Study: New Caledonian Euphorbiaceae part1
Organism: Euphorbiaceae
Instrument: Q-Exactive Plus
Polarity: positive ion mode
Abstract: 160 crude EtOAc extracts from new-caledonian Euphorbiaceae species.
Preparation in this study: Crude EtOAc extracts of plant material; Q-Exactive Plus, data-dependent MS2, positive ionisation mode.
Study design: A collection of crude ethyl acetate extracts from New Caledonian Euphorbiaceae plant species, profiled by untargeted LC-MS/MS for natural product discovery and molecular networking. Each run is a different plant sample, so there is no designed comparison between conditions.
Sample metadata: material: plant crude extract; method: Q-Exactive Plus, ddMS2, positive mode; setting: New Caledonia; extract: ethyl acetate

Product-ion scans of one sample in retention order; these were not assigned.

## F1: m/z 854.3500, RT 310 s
| m/z | rel. int. |
|---|---|
| 205.0860 | 14 |
| 363.1592 | 38 |
| 365.1746 | 36 |
| 366.1781 | 14 |
| 381.1698 | 28 |
| 391.1540 | 46 |
| 392.1573 | 19 |
| 409.1646 | 100 |
| 410.1681 | 38 |
| 427.1752 | 30 |

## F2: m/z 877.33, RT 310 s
| m/z | rel. int. |
|---|---|
| 63.9932 | 7 |
| 449.1559 | 85 |
| 450.1593 | 100 |
| 451.1618 | 31 |
| 452.1638 | 2 |
| 467.1661 | 2 |
| 841.2756 | 2 |

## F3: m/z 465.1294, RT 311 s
| m/z | rel. int. |
|---|---|
| 81.0701 | 22 |
| 97.0692 | 14 |
| 147.1159 | 14 |
| 159.1160 | 15 |
| 257.1064 | 14 |
| 285.1299 | 27 |
| 286.6839 | 14 |
| 385.2914 | 100 |
| 408.8437 | 14 |
| 433.8276 | 15 |

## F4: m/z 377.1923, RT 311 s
| m/z | rel. int. |
|---|---|
| 69.0705 | 3 |
| 81.0705 | 4 |
| 95.0858 | 5 |
| 109.1013 | 5 |
| 159.1170 | 3 |
| 173.1328 | 4 |
| 275.1255 | 50 |
| 276.1292 | 6 |
| 293.1363 | 100 |
| 294.1396 | 10 |

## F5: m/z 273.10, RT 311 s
| m/z | rel. int. |
|---|---|
| 103.0547 | 7 |
| 104.0580 | 6 |
| 131.0494 | 77 |
| 132.0527 | 94 |
| 133.0555 | 10 |
| 167.0341 | 91 |
| 168.0375 | 100 |
| 169.0389 | 24 |
| 174.0634 | 8 |
| 273.1027 | 39 |

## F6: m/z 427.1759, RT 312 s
| m/z | rel. int. |
|---|---|
| 177.0911 | 26 |
| 205.0859 | 22 |
| 309.1125 | 26 |
| 363.1595 | 100 |
| 364.1629 | 22 |
| 365.1748 | 46 |
| 373.1445 | 15 |
| 381.1701 | 37 |
| 391.1545 | 66 |
| 409.1650 | 61 |

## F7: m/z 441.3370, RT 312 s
| m/z | rel. int. |
|---|---|
| 64.0834 | 24 |
| 69.0706 | 16 |
| 81.0705 | 72 |
| 95.0860 | 92 |
| 109.1016 | 41 |
| 121.1016 | 18 |
| 123.1172 | 45 |
| 135.1169 | 16 |
| 137.1326 | 100 |
| 215.1431 | 21 |

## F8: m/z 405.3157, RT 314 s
| m/z | rel. int. |
|---|---|
| 95.0860 | 42 |
| 107.0858 | 44 |
| 119.0858 | 44 |
| 121.1014 | 48 |
| 133.1013 | 46 |
| 147.1168 | 45 |
| 173.1326 | 38 |
| 185.1325 | 53 |
| 187.1482 | 43 |
| 405.3149 | 100 |

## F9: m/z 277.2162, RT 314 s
| m/z | rel. int. |
|---|---|
| 67.0548 | 30 |
| 79.0548 | 48 |
| 81.0704 | 51 |
| 93.0703 | 96 |
| 95.0860 | 38 |
| 107.0859 | 70 |
| 121.1014 | 82 |
| 135.1169 | 100 |
| 149.1326 | 41 |
| 277.2169 | 28 |

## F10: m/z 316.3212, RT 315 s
| m/z | rel. int. |
|---|---|
| 57.0706 | 13 |
| 60.0452 | 3 |
| 70.0658 | 8 |
| 71.0862 | 10 |
| 85.1017 | 7 |
| 88.0762 | 30 |
| 106.0866 | 65 |
| 149.0965 | 2 |
| 298.3101 | 3 |
| 316.3212 | 100 |

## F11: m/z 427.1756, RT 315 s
| m/z | rel. int. |
|---|---|
| 177.0911 | 27 |
| 205.0860 | 19 |
| 309.1126 | 23 |
| 363.1594 | 100 |
| 364.1627 | 19 |
| 365.1750 | 43 |
| 373.1439 | 14 |
| 381.1702 | 31 |
| 391.1544 | 66 |
| 409.1650 | 62 |

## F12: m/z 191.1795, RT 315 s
| m/z | rel. int. |
|---|---|
| 69.0705 | 23 |
| 83.0861 | 17 |
| 93.0703 | 16 |
| 95.0860 | 51 |
| 107.0859 | 39 |
| 109.1016 | 55 |
| 121.1015 | 57 |
| 135.1170 | 80 |
| 149.1326 | 46 |
| 191.1796 | 100 |

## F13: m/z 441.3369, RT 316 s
| m/z | rel. int. |
|---|---|
| 81.0705 | 72 |
| 95.0860 | 100 |
| 107.0860 | 27 |
| 109.1016 | 59 |
| 121.1014 | 37 |
| 123.1170 | 47 |
| 135.1169 | 29 |
| 137.1326 | 87 |
| 149.1327 | 28 |
| 163.1483 | 41 |

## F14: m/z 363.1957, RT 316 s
| m/z | rel. int. |
|---|---|
| 103.0546 | 7 |
| 131.0493 | 100 |
| 131.0856 | 12 |
| 132.0526 | 7 |
| 145.0648 | 17 |
| 145.1013 | 10 |
| 155.0856 | 10 |
| 159.0805 | 15 |
| 171.1168 | 10 |
| 215.1431 | 16 |

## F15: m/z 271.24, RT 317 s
| m/z | rel. int. |
|---|---|
| 103.0545 | 5 |
| 109.1014 | 4 |
| 131.0492 | 90 |
| 132.0525 | 7 |
| 161.1326 | 4 |
| 165.0546 | 7 |
| 167.0339 | 100 |
| 168.0373 | 7 |
| 173.0597 | 6 |
| 271.2419 | 7 |

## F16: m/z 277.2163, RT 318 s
| m/z | rel. int. |
|---|---|
| 67.0549 | 27 |
| 69.0705 | 17 |
| 79.0548 | 55 |
| 81.0704 | 36 |
| 93.0703 | 100 |
| 95.0860 | 31 |
| 107.0858 | 62 |
| 121.1014 | 66 |
| 135.1169 | 74 |
| 149.1324 | 32 |

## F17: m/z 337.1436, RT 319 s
| m/z | rel. int. |
|---|---|
| 107.0494 | 28 |
| 201.0545 | 9 |
| 215.1065 | 25 |
| 230.0937 | 9 |
| 231.1009 | 11 |
| 243.1015 | 30 |
| 283.0963 | 40 |
| 295.0968 | 13 |
| 295.1329 | 25 |
| 337.1434 | 100 |

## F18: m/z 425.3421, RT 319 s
| m/z | rel. int. |
|---|---|
| 81.0704 | 56 |
| 95.0859 | 100 |
| 107.0858 | 65 |
| 109.1014 | 70 |
| 121.1013 | 75 |
| 133.1012 | 78 |
| 135.1168 | 62 |
| 147.1168 | 71 |
| 161.1324 | 98 |
| 189.1638 | 52 |

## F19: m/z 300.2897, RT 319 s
| m/z | rel. int. |
|---|---|
| 57.0706 | 17 |
| 58.0658 | 34 |
| 71.0861 | 10 |
| 85.1017 | 7 |
| 95.0859 | 9 |
| 104.0709 | 58 |
| 253.1940 | 7 |
| 254.1982 | 8 |
| 255.2099 | 6 |
| 300.2897 | 100 |

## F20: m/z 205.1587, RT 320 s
| m/z | rel. int. |
|---|---|
| 67.0548 | 27 |
| 81.0704 | 31 |
| 93.0703 | 27 |
| 95.0859 | 25 |
| 107.0858 | 25 |
| 121.1013 | 40 |
| 131.0855 | 31 |
| 145.1011 | 23 |
| 187.1481 | 40 |
| 205.1586 | 100 |

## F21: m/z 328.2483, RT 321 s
| m/z | rel. int. |
|---|---|
| 60.0450 | 11 |
| 69.0704 | 11 |
| 74.0606 | 100 |
| 81.0704 | 12 |
| 86.0968 | 22 |
| 93.0702 | 5 |
| 95.0859 | 13 |
| 121.1013 | 10 |
| 145.1012 | 5 |
| 186.1491 | 5 |

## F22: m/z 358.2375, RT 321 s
| m/z | rel. int. |
|---|---|
| 106.0654 | 15 |
| 122.0601 | 18 |
| 130.0650 | 23 |
| 131.0731 | 15 |
| 132.0808 | 34 |
| 172.0755 | 26 |
| 298.2163 | 61 |
| 316.2268 | 36 |
| 340.2268 | 32 |
| 358.2375 | 100 |

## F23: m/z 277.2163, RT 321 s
| m/z | rel. int. |
|---|---|
| 67.0548 | 25 |
| 69.0705 | 19 |
| 79.0547 | 56 |
| 81.0704 | 35 |
| 93.0703 | 100 |
| 95.0859 | 29 |
| 107.0858 | 66 |
| 121.1013 | 65 |
| 135.1169 | 65 |
| 149.1324 | 27 |

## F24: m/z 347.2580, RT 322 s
| m/z | rel. int. |
|---|---|
| 81.0704 | 54 |
| 95.0859 | 51 |
| 107.0858 | 48 |
| 121.1014 | 36 |
| 133.1012 | 41 |
| 139.1117 | 100 |
| 149.1325 | 51 |
| 151.1117 | 54 |
| 269.2266 | 52 |
| 347.2566 | 55 |

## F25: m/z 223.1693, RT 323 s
| m/z | rel. int. |
|---|---|
| 67.0548 | 67 |
| 69.0705 | 45 |
| 81.0704 | 100 |
| 93.0703 | 62 |
| 95.0859 | 99 |
| 107.0859 | 54 |
| 121.1014 | 97 |
| 155.9747 | 80 |
| 177.1639 | 48 |
| 177.9564 | 58 |

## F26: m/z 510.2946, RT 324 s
| m/z | rel. int. |
|---|---|
| 63.9003 | 3 |
| 112.0372 | 11 |
| 308.1619 | 13 |
| 309.1652 | 2 |
| 326.1727 | 30 |
| 327.1757 | 4 |
| 351.2039 | 7 |
| 397.2100 | 100 |
| 398.2135 | 18 |
| 510.2939 | 42 |

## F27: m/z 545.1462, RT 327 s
| m/z | rel. int. |
|---|---|
| 427.0821 | 25 |
| 429.1004 | 22 |
| 441.1000 | 13 |
| 445.0929 | 28 |
| 456.0852 | 16 |
| 459.1088 | 100 |
| 460.1133 | 26 |
| 470.1010 | 22 |
| 471.1089 | 41 |
| 487.1039 | 55 |

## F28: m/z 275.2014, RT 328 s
| m/z | rel. int. |
|---|---|
| 81.0705 | 35 |
| 91.0548 | 47 |
| 93.0704 | 35 |
| 105.0704 | 86 |
| 119.0859 | 80 |
| 133.1015 | 100 |
| 147.1171 | 69 |
| 159.1170 | 31 |
| 219.1747 | 33 |
| 275.2011 | 87 |

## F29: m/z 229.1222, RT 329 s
| m/z | rel. int. |
|---|---|
| 69.0704 | 29 |
| 143.0854 | 15 |
| 157.1010 | 16 |
| 161.0595 | 19 |
| 173.0596 | 24 |
| 173.1322 | 17 |
| 185.1323 | 24 |
| 187.0751 | 18 |
| 201.1272 | 100 |
| 229.1221 | 100 |

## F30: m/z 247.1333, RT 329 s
| m/z | rel. int. |
|---|---|
| 69.0706 | 21 |
| 131.0858 | 18 |
| 143.0858 | 16 |
| 161.0598 | 17 |
| 173.0601 | 17 |
| 173.1327 | 55 |
| 185.1327 | 33 |
| 187.0757 | 21 |
| 201.1277 | 100 |
| 229.1227 | 54 |

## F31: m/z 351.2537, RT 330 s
| m/z | rel. int. |
|---|---|
| 67.0549 | 43 |
| 69.0706 | 31 |
| 71.0862 | 100 |
| 79.0549 | 33 |
| 81.0705 | 46 |
| 93.0704 | 50 |
| 95.0861 | 36 |
| 99.0810 | 50 |
| 107.0860 | 31 |
| 151.1120 | 42 |

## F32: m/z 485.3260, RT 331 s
| m/z | rel. int. |
|---|---|
| 95.0859 | 60 |
| 107.0856 | 55 |
| 119.0855 | 53 |
| 133.1008 | 57 |
| 159.1166 | 79 |
| 163.1478 | 57 |
| 187.1484 | 68 |
| 189.1635 | 53 |
| 205.1586 | 54 |
| 233.1535 | 100 |

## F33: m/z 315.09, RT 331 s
| m/z | rel. int. |
|---|---|
| 151.0388 | 49 |
| 165.0545 | 100 |
| 166.0578 | 7 |
| 187.1117 | 7 |
| 213.0913 | 6 |
| 241.0858 | 4 |
| 269.0800 | 5 |
| 297.0754 | 31 |
| 298.0789 | 4 |
| 315.0869 | 8 |

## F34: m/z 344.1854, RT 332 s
| m/z | rel. int. |
|---|---|
| 199.0625 | 13 |
| 200.0704 | 20 |
| 201.0780 | 22 |
| 226.0859 | 11 |
| 230.0808 | 100 |
| 231.0842 | 11 |
| 242.1171 | 25 |
| 280.1329 | 11 |
| 282.2787 | 14 |
| 344.1857 | 27 |

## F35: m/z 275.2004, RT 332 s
| m/z | rel. int. |
|---|---|
| 67.0548 | 47 |
| 79.0547 | 46 |
| 91.0546 | 41 |
| 105.0701 | 69 |
| 107.0858 | 57 |
| 119.0856 | 66 |
| 133.1011 | 83 |
| 147.1167 | 61 |
| 149.0960 | 100 |
| 275.2003 | 79 |

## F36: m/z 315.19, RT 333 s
| m/z | rel. int. |
|---|---|
| 60.0451 | 6 |
| 151.0388 | 47 |
| 165.0546 | 100 |
| 166.0580 | 6 |
| 187.1117 | 14 |
| 187.1478 | 5 |
| 213.0905 | 5 |
| 269.0800 | 6 |
| 297.0752 | 25 |
| 315.1941 | 12 |

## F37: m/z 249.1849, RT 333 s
| m/z | rel. int. |
|---|---|
| 69.0704 | 7 |
| 119.0857 | 9 |
| 133.1012 | 8 |
| 147.1167 | 13 |
| 153.0910 | 9 |
| 165.0910 | 7 |
| 189.1637 | 12 |
| 203.1794 | 18 |
| 231.1742 | 10 |
| 249.1848 | 100 |

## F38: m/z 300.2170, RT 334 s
| m/z | rel. int. |
|---|---|
| 81.0704 | 76 |
| 93.0702 | 41 |
| 95.0859 | 93 |
| 107.0858 | 57 |
| 109.1014 | 42 |
| 121.1013 | 100 |
| 135.1169 | 54 |
| 137.1325 | 47 |
| 145.1011 | 35 |
| 177.1636 | 99 |

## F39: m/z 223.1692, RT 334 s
| m/z | rel. int. |
|---|---|
| 55.0550 | 42 |
| 67.0549 | 76 |
| 69.0705 | 60 |
| 79.0547 | 49 |
| 81.0704 | 99 |
| 93.0703 | 72 |
| 95.0859 | 100 |
| 107.0858 | 61 |
| 121.1013 | 86 |
| 177.1638 | 39 |

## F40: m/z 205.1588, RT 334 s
| m/z | rel. int. |
|---|---|
| 67.0548 | 30 |
| 81.0704 | 36 |
| 93.0703 | 29 |
| 95.0859 | 28 |
| 107.0494 | 24 |
| 107.0858 | 31 |
| 121.1013 | 42 |
| 131.0856 | 33 |
| 187.1481 | 36 |
| 205.1586 | 100 |

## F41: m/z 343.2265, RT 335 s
| m/z | rel. int. |
|---|---|
| 81.0703 | 72 |
| 93.0702 | 76 |
| 95.0859 | 74 |
| 105.0702 | 72 |
| 107.0858 | 100 |
| 119.0855 | 83 |
| 131.0854 | 71 |
| 137.0596 | 66 |
| 145.1011 | 79 |
| 343.2238 | 88 |

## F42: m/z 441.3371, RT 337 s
| m/z | rel. int. |
|---|---|
| 81.0705 | 50 |
| 95.0860 | 93 |
| 107.0859 | 54 |
| 109.1015 | 63 |
| 121.1015 | 60 |
| 133.1015 | 50 |
| 135.1170 | 45 |
| 175.1484 | 97 |
| 189.1641 | 100 |
| 423.3264 | 74 |

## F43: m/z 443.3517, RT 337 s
| m/z | rel. int. |
|---|---|
| 81.0703 | 53 |
| 95.0858 | 100 |
| 107.0857 | 55 |
| 109.1013 | 70 |
| 121.1012 | 70 |
| 133.1011 | 42 |
| 135.1167 | 52 |
| 147.1167 | 39 |
| 149.1324 | 39 |
| 177.1638 | 43 |

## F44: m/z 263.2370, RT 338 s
| m/z | rel. int. |
|---|---|
| 67.0549 | 64 |
| 81.0704 | 100 |
| 93.0703 | 29 |
| 95.0860 | 100 |
| 107.0859 | 25 |
| 109.1015 | 56 |
| 121.1014 | 26 |
| 123.1170 | 28 |
| 133.1013 | 33 |
| 147.1169 | 24 |

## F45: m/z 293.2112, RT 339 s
| m/z | rel. int. |
|---|---|
| 67.0549 | 59 |
| 71.0862 | 100 |
| 81.0704 | 72 |
| 93.0703 | 51 |
| 95.0860 | 73 |
| 105.0701 | 44 |
| 133.1013 | 53 |
| 151.1120 | 71 |
| 161.0960 | 49 |
| 177.1275 | 80 |

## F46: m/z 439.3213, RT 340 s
| m/z | rel. int. |
|---|---|
| 81.0704 | 39 |
| 95.0859 | 100 |
| 107.0857 | 73 |
| 109.1013 | 67 |
| 121.1013 | 74 |
| 133.1011 | 39 |
| 135.1168 | 36 |
| 147.1167 | 40 |
| 189.1636 | 62 |
| 203.1792 | 45 |

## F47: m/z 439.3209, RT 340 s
| m/z | rel. int. |
|---|---|
| 81.0703 | 38 |
| 95.0858 | 100 |
| 107.0857 | 70 |
| 109.1014 | 62 |
| 119.0856 | 34 |
| 121.1012 | 58 |
| 133.1011 | 34 |
| 147.1167 | 35 |
| 189.1633 | 48 |
| 203.1792 | 44 |

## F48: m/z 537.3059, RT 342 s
| m/z | rel. int. |
|---|---|
| 81.0706 | 1 |
| 154.0847 | 2 |
| 185.0426 | 4 |
| 308.1637 | 2 |
| 326.1740 | 13 |
| 375.2550 | 2 |
| 393.2550 | 3 |
| 439.2585 | 22 |
| 537.3057 | 100 |

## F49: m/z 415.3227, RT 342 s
| m/z | rel. int. |
|---|---|
| 63.9726 | 50 |
| 81.0705 | 51 |
| 95.0862 | 60 |
| 109.1017 | 48 |
| 121.1015 | 39 |
| 135.1170 | 55 |
| 147.1171 | 100 |
| 149.1330 | 43 |
| 161.1328 | 89 |
| 235.1334 | 48 |

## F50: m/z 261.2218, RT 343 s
| m/z | rel. int. |
|---|---|
| 81.0705 | 80 |
| 93.0704 | 100 |
| 95.0860 | 67 |
| 107.0860 | 89 |
| 121.1015 | 87 |
| 135.1170 | 80 |
| 149.1327 | 66 |
| 163.1483 | 51 |
| 243.2110 | 66 |
| 261.2216 | 75 |

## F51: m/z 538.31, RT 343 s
| m/z | rel. int. |
|---|---|
| 154.0836 | 6 |
| 185.0423 | 5 |
| 308.1613 | 6 |
| 326.1725 | 27 |
| 327.1766 | 4 |
| 375.2534 | 1 |
| 393.2517 | 7 |
| 439.2566 | 44 |
| 440.2625 | 8 |
| 538.3087 | 100 |

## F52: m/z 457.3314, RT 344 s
| m/z | rel. int. |
|---|---|
| 81.0704 | 49 |
| 95.0859 | 100 |
| 107.0858 | 62 |
| 109.1014 | 74 |
| 121.1013 | 77 |
| 133.1012 | 52 |
| 135.1166 | 48 |
| 147.1166 | 37 |
| 149.1322 | 36 |
| 177.1636 | 49 |

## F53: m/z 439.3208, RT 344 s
| m/z | rel. int. |
|---|---|
| 81.0703 | 38 |
| 95.0859 | 100 |
| 107.0858 | 62 |
| 109.1014 | 65 |
| 119.0856 | 43 |
| 121.1013 | 68 |
| 133.1012 | 45 |
| 135.1168 | 47 |
| 189.1635 | 49 |
| 203.1792 | 40 |

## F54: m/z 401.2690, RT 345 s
| m/z | rel. int. |
|---|---|
| 69.0705 | 68 |
| 81.0703 | 94 |
| 93.0703 | 75 |
| 95.0859 | 100 |
| 105.0702 | 63 |
| 107.0859 | 92 |
| 109.1015 | 71 |
| 119.0856 | 75 |
| 121.1013 | 65 |
| 131.0854 | 71 |

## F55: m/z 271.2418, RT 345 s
| m/z | rel. int. |
|---|---|
| 81.0704 | 40 |
| 95.0859 | 41 |
| 105.0702 | 51 |
| 109.1014 | 39 |
| 119.0857 | 35 |
| 161.1324 | 33 |
| 175.1481 | 32 |
| 201.1638 | 45 |
| 215.1794 | 36 |
| 271.2418 | 100 |

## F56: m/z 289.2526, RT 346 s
| m/z | rel. int. |
|---|---|
| 81.0703 | 24 |
| 95.0859 | 39 |
| 109.1013 | 19 |
| 135.1168 | 12 |
| 139.1116 | 61 |
| 149.1323 | 13 |
| 151.1480 | 18 |
| 153.1273 | 100 |
| 271.2417 | 44 |
| 289.2523 | 42 |

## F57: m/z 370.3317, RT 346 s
| m/z | rel. int. |
|---|---|
| 60.0451 | 100 |
| 67.0548 | 8 |
| 69.0705 | 9 |
| 72.0813 | 15 |
| 81.0703 | 13 |
| 95.0859 | 15 |
| 109.1013 | 8 |
| 116.1072 | 49 |
| 165.0547 | 9 |
| 280.2632 | 16 |

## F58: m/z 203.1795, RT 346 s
| m/z | rel. int. |
|---|---|
| 81.0704 | 28 |
| 95.0859 | 57 |
| 105.0702 | 42 |
| 107.0858 | 28 |
| 109.1014 | 39 |
| 119.0857 | 32 |
| 133.1012 | 37 |
| 147.1167 | 87 |
| 161.1325 | 25 |
| 203.1794 | 100 |

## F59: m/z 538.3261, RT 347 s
| m/z | rel. int. |
|---|---|
| 188.0681 | 51 |
| 189.0716 | 3 |
| 260.1623 | 2 |
| 278.1725 | 24 |
| 279.1752 | 2 |
| 312.1573 | 3 |
| 379.2352 | 6 |
| 425.2410 | 100 |
| 426.2443 | 18 |
| 538.3253 | 32 |

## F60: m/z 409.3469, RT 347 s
| m/z | rel. int. |
|---|---|
| 95.0859 | 71 |
| 107.0858 | 51 |
| 109.1014 | 40 |
| 121.1013 | 53 |
| 149.1324 | 59 |
| 163.1481 | 37 |
| 175.1481 | 36 |
| 177.1637 | 71 |
| 203.1794 | 100 |
| 205.1587 | 52 |

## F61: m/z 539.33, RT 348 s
| m/z | rel. int. |
|---|---|
| 188.0681 | 63 |
| 189.0716 | 10 |
| 278.1724 | 31 |
| 279.1758 | 9 |
| 379.2354 | 6 |
| 380.2390 | 3 |
| 425.2410 | 100 |
| 426.2443 | 53 |
| 427.2473 | 7 |
| 539.3281 | 21 |

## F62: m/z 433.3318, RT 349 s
| m/z | rel. int. |
|---|---|
| 95.0859 | 47 |
| 109.1015 | 34 |
| 119.0857 | 26 |
| 121.1013 | 39 |
| 125.0962 | 31 |
| 133.1014 | 40 |
| 135.1170 | 29 |
| 147.1168 | 40 |
| 189.1638 | 34 |
| 191.1795 | 100 |

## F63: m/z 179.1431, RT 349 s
| m/z | rel. int. |
|---|---|
| 67.0549 | 83 |
| 79.0548 | 65 |
| 81.0704 | 100 |
| 83.0497 | 38 |
| 91.0547 | 46 |
| 93.0703 | 48 |
| 95.0860 | 89 |
| 97.0652 | 44 |
| 119.0858 | 44 |
| 179.1431 | 82 |

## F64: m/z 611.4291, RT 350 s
| m/z | rel. int. |
|---|---|
| 107.0859 | 4 |
| 147.1168 | 4 |
| 317.2089 | 100 |
| 318.2123 | 15 |
| 335.2063 | 42 |
| 336.2090 | 8 |
| 353.2167 | 11 |
| 527.2665 | 13 |
| 545.2781 | 24 |
| 546.2766 | 8 |

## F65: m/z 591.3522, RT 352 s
| m/z | rel. int. |
|---|---|
| 154.0836 | 5 |
| 210.0527 | 7 |
| 301.1678 | 4 |
| 347.1731 | 20 |
| 365.1836 | 71 |
| 366.1863 | 10 |
| 432.2615 | 13 |
| 478.2679 | 100 |
| 479.2719 | 19 |
| 591.3520 | 45 |

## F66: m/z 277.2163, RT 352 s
| m/z | rel. int. |
|---|---|
| 67.0549 | 27 |
| 71.0861 | 20 |
| 79.0548 | 48 |
| 81.0704 | 46 |
| 93.0703 | 100 |
| 95.0859 | 31 |
| 107.0859 | 63 |
| 121.1013 | 41 |
| 135.1169 | 48 |
| 149.1325 | 22 |

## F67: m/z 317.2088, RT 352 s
| m/z | rel. int. |
|---|---|
| 60.0448 | 6 |
| 64.0009 | 100 |
| 106.8655 | 6 |
| 160.1089 | 5 |
| 317.2106 | 62 |

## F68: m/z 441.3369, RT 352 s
| m/z | rel. int. |
|---|---|
| 95.0859 | 52 |
| 109.1015 | 49 |
| 121.1014 | 58 |
| 133.1014 | 52 |
| 135.1169 | 51 |
| 147.1168 | 51 |
| 159.1168 | 76 |
| 161.1325 | 100 |
| 163.1483 | 49 |
| 189.1639 | 69 |

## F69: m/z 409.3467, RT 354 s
| m/z | rel. int. |
|---|---|
| 81.0704 | 43 |
| 95.0859 | 100 |
| 107.0858 | 93 |
| 109.1015 | 60 |
| 121.1013 | 54 |
| 135.1169 | 46 |
| 149.1325 | 42 |
| 175.1482 | 42 |
| 177.1639 | 58 |
| 205.1588 | 56 |

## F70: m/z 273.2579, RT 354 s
| m/z | rel. int. |
|---|---|
| 69.0705 | 31 |
| 81.0704 | 23 |
| 95.0859 | 32 |
| 107.0858 | 26 |
| 109.1014 | 30 |
| 121.1013 | 23 |
| 135.1168 | 17 |
| 149.1324 | 39 |
| 163.1480 | 100 |
| 273.2575 | 18 |

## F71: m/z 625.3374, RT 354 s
| m/z | rel. int. |
|---|---|
| 188.0683 | 26 |
| 210.0524 | 9 |
| 301.1690 | 9 |
| 347.1728 | 32 |
| 365.1835 | 66 |
| 366.1852 | 8 |
| 466.2462 | 10 |
| 512.2521 | 100 |
| 513.2575 | 19 |
| 625.3364 | 29 |

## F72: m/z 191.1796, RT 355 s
| m/z | rel. int. |
|---|---|
| 69.0705 | 24 |
| 83.0860 | 17 |
| 93.0703 | 20 |
| 95.0860 | 65 |
| 107.0859 | 41 |
| 109.1015 | 61 |
| 121.1014 | 65 |
| 135.1169 | 90 |
| 149.1325 | 44 |
| 191.1795 | 100 |

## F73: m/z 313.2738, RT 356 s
| m/z | rel. int. |
|---|---|
| 57.0343 | 32 |
| 57.0706 | 100 |
| 67.0549 | 13 |
| 69.0706 | 16 |
| 71.0862 | 72 |
| 81.0704 | 23 |
| 83.0861 | 20 |
| 85.1017 | 43 |
| 95.0860 | 37 |
| 109.1014 | 16 |

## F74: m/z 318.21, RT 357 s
| m/z | rel. int. |
|---|---|
| 60.0453 | 12 |
| 67.0549 | 10 |
| 81.0706 | 10 |
| 95.0863 | 15 |
| 107.0859 | 12 |
| 123.1171 | 10 |
| 133.1019 | 11 |
| 145.1007 | 10 |
| 159.1170 | 13 |
| 318.2124 | 100 |

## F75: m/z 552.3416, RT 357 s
| m/z | rel. int. |
|---|---|
| 154.0839 | 13 |
| 307.1791 | 2 |
| 308.1622 | 13 |
| 326.1729 | 66 |
| 327.1758 | 9 |
| 393.2517 | 12 |
| 438.2759 | 2 |
| 439.2572 | 100 |
| 440.2608 | 19 |
| 552.3417 | 43 |

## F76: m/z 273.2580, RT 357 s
| m/z | rel. int. |
|---|---|
| 69.0705 | 31 |
| 81.0705 | 24 |
| 95.0860 | 33 |
| 107.0859 | 26 |
| 109.1015 | 32 |
| 121.1015 | 22 |
| 135.1168 | 18 |
| 149.1325 | 38 |
| 163.1482 | 100 |
| 273.2577 | 17 |

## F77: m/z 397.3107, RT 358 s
| m/z | rel. int. |
|---|---|
| 81.0704 | 31 |
| 95.0860 | 47 |
| 107.0859 | 25 |
| 109.1015 | 36 |
| 121.1014 | 45 |
| 133.1013 | 31 |
| 135.1170 | 36 |
| 147.1169 | 100 |
| 161.1326 | 94 |
| 203.1797 | 27 |

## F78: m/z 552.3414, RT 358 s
| m/z | rel. int. |
|---|---|
| 154.0838 | 16 |
| 308.1612 | 14 |
| 326.1725 | 77 |
| 327.1756 | 24 |
| 393.2510 | 11 |
| 394.2546 | 5 |
| 439.2567 | 100 |
| 440.2602 | 52 |
| 441.2636 | 6 |
| 552.3408 | 34 |

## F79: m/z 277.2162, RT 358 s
| m/z | rel. int. |
|---|---|
| 67.0549 | 79 |
| 69.0705 | 69 |
| 79.0548 | 63 |
| 81.0340 | 60 |
| 81.0704 | 91 |
| 93.0703 | 100 |
| 95.0496 | 55 |
| 95.0859 | 52 |
| 107.0858 | 70 |
| 277.2160 | 44 |

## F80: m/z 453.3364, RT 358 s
| m/z | rel. int. |
|---|---|
| 95.0859 | 53 |
| 107.0859 | 52 |
| 109.1014 | 43 |
| 121.1013 | 47 |
| 133.1012 | 52 |
| 147.1170 | 48 |
| 161.1324 | 45 |
| 187.1480 | 80 |
| 201.1638 | 100 |
| 407.3314 | 43 |

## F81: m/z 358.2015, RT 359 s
| m/z | rel. int. |
|---|---|
| 81.0704 | 9 |
| 199.0628 | 13 |
| 200.0705 | 37 |
| 201.0784 | 40 |
| 226.0861 | 15 |
| 228.1019 | 9 |
| 230.0812 | 100 |
| 242.1175 | 48 |
| 340.1902 | 9 |
| 358.2014 | 32 |

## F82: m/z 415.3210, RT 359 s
| m/z | rel. int. |
|---|---|
| 95.0860 | 59 |
| 109.1015 | 47 |
| 121.1011 | 43 |
| 135.1169 | 47 |
| 147.1167 | 96 |
| 161.1325 | 100 |
| 163.1482 | 44 |
| 189.1633 | 37 |
| 191.1793 | 41 |
| 203.1794 | 39 |

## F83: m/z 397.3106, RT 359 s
| m/z | rel. int. |
|---|---|
| 81.0704 | 20 |
| 95.0859 | 43 |
| 109.1015 | 27 |
| 121.1013 | 34 |
| 133.1013 | 23 |
| 135.1169 | 26 |
| 147.1168 | 66 |
| 161.1325 | 100 |
| 162.1358 | 22 |
| 191.1795 | 20 |

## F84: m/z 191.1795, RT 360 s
| m/z | rel. int. |
|---|---|
| 69.0705 | 27 |
| 83.0861 | 20 |
| 93.0702 | 25 |
| 95.0859 | 66 |
| 107.0858 | 49 |
| 109.1014 | 55 |
| 121.1013 | 79 |
| 135.1168 | 79 |
| 149.1325 | 35 |
| 191.1794 | 100 |

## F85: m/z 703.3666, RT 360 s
| m/z | rel. int. |
|---|---|
| 193.0834 | 25 |
| 281.0995 | 16 |
| 363.1776 | 65 |
| 364.1802 | 7 |
| 451.1935 | 23 |
| 533.2720 | 59 |
| 534.2752 | 11 |
| 621.2878 | 19 |
| 622.2909 | 5 |
| 703.3669 | 100 |

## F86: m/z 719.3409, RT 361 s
| m/z | rel. int. |
|---|---|
| 63.8909 | 45 |
| 63.8946 | 8 |
| 120.9774 | 3 |
| 180.8815 | 3 |
| 190.0085 | 3 |
| 352.1245 | 3 |
| 383.9789 | 3 |
| 501.0647 | 4 |
| 714.5299 | 4 |
| 719.3386 | 100 |

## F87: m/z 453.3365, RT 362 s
| m/z | rel. int. |
|---|---|
| 95.0860 | 74 |
| 107.0859 | 60 |
| 109.1015 | 54 |
| 119.0858 | 59 |
| 121.1013 | 59 |
| 133.1013 | 52 |
| 147.1170 | 49 |
| 161.1323 | 50 |
| 187.1483 | 65 |
| 201.1638 | 100 |

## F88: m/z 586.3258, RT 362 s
| m/z | rel. int. |
|---|---|
| 188.0682 | 52 |
| 189.0716 | 3 |
| 308.1620 | 15 |
| 326.1726 | 65 |
| 327.1761 | 8 |
| 427.2361 | 8 |
| 472.2572 | 3 |
| 473.2412 | 100 |
| 474.2449 | 19 |
| 586.3251 | 23 |

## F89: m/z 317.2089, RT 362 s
| m/z | rel. int. |
|---|---|
| 67.0546 | 4 |
| 95.0859 | 5 |
| 167.9986 | 3 |
| 219.9911 | 5 |
| 263.7937 | 4 |
| 294.3269 | 4 |
| 317.2085 | 100 |

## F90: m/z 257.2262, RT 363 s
| m/z | rel. int. |
|---|---|
| 81.0704 | 21 |
| 95.0859 | 38 |
| 109.1014 | 38 |
| 135.1168 | 31 |
| 147.1167 | 26 |
| 149.1324 | 28 |
| 161.1323 | 34 |
| 175.1480 | 34 |
| 201.1637 | 37 |
| 257.2262 | 100 |

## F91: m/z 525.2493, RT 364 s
| m/z | rel. int. |
|---|---|
| 311.0912 | 17 |
| 391.1541 | 8 |
| 409.1647 | 100 |
| 410.1679 | 20 |
| 437.1598 | 15 |
| 481.2591 | 29 |
| 489.2272 | 33 |
| 490.2302 | 8 |
| 507.2382 | 61 |
| 508.2414 | 18 |

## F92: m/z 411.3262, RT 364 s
| m/z | rel. int. |
|---|---|
| 95.0860 | 87 |
| 109.1015 | 73 |
| 121.1014 | 66 |
| 133.1013 | 64 |
| 135.1171 | 48 |
| 147.1169 | 88 |
| 159.1169 | 60 |
| 161.1325 | 56 |
| 173.1326 | 52 |
| 187.1481 | 100 |

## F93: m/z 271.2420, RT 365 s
| m/z | rel. int. |
|---|---|
| 69.0705 | 43 |
| 81.0704 | 41 |
| 95.0860 | 56 |
| 109.1015 | 57 |
| 121.1014 | 44 |
| 147.1169 | 41 |
| 149.1325 | 49 |
| 161.1324 | 40 |
| 215.1795 | 41 |
| 271.2420 | 100 |

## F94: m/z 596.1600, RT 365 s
| m/z | rel. int. |
|---|---|
| 135.0440 | 41 |
| 297.0754 | 4 |
| 403.0804 | 5 |
| 404.0874 | 5 |
| 463.1020 | 18 |
| 464.1054 | 7 |
| 549.1177 | 5 |
| 580.1359 | 18 |
| 581.1398 | 11 |
| 596.1630 | 100 |

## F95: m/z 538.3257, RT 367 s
| m/z | rel. int. |
|---|---|
| 112.0372 | 12 |
| 336.1930 | 12 |
| 337.1974 | 2 |
| 354.2040 | 29 |
| 355.2078 | 4 |
| 379.2358 | 6 |
| 407.2283 | 2 |
| 425.2411 | 100 |
| 426.2444 | 19 |
| 538.3256 | 40 |

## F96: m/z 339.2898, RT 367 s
| m/z | rel. int. |
|---|---|
| 55.0550 | 52 |
| 57.0342 | 36 |
| 57.0706 | 51 |
| 67.0549 | 42 |
| 69.0705 | 100 |
| 81.0704 | 60 |
| 83.0860 | 87 |
| 95.0860 | 70 |
| 97.1016 | 56 |
| 109.1015 | 35 |

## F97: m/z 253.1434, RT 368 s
| m/z | rel. int. |
|---|---|
| 57.0706 | 100 |
| 67.0549 | 7 |
| 85.0289 | 8 |
| 109.1015 | 16 |
| 127.0390 | 7 |
| 127.1119 | 72 |
| 169.1223 | 31 |
| 211.1328 | 21 |
| 235.1325 | 6 |
| 253.1431 | 18 |

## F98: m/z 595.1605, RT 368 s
| m/z | rel. int. |
|---|---|
| 135.0441 | 18 |
| 297.0774 | 2 |
| 403.0810 | 2 |
| 404.0895 | 3 |
| 463.1021 | 9 |
| 549.1182 | 2 |
| 579.1275 | 2 |
| 580.1363 | 11 |
| 581.1435 | 2 |
| 595.1602 | 100 |

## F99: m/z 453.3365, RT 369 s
| m/z | rel. int. |
|---|---|
| 81.0703 | 58 |
| 95.0859 | 100 |
| 107.0858 | 87 |
| 109.1014 | 92 |
| 119.0856 | 63 |
| 121.1013 | 81 |
| 133.1013 | 61 |
| 135.1169 | 63 |
| 147.1166 | 59 |
| 187.1480 | 67 |

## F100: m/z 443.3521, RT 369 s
| m/z | rel. int. |
|---|---|
| 81.0705 | 67 |
| 95.0859 | 92 |
| 107.0859 | 78 |
| 109.1014 | 100 |
| 121.1014 | 81 |
| 135.1168 | 79 |
| 179.1432 | 83 |
| 201.1638 | 68 |
| 203.1792 | 70 |
| 217.1588 | 100 |
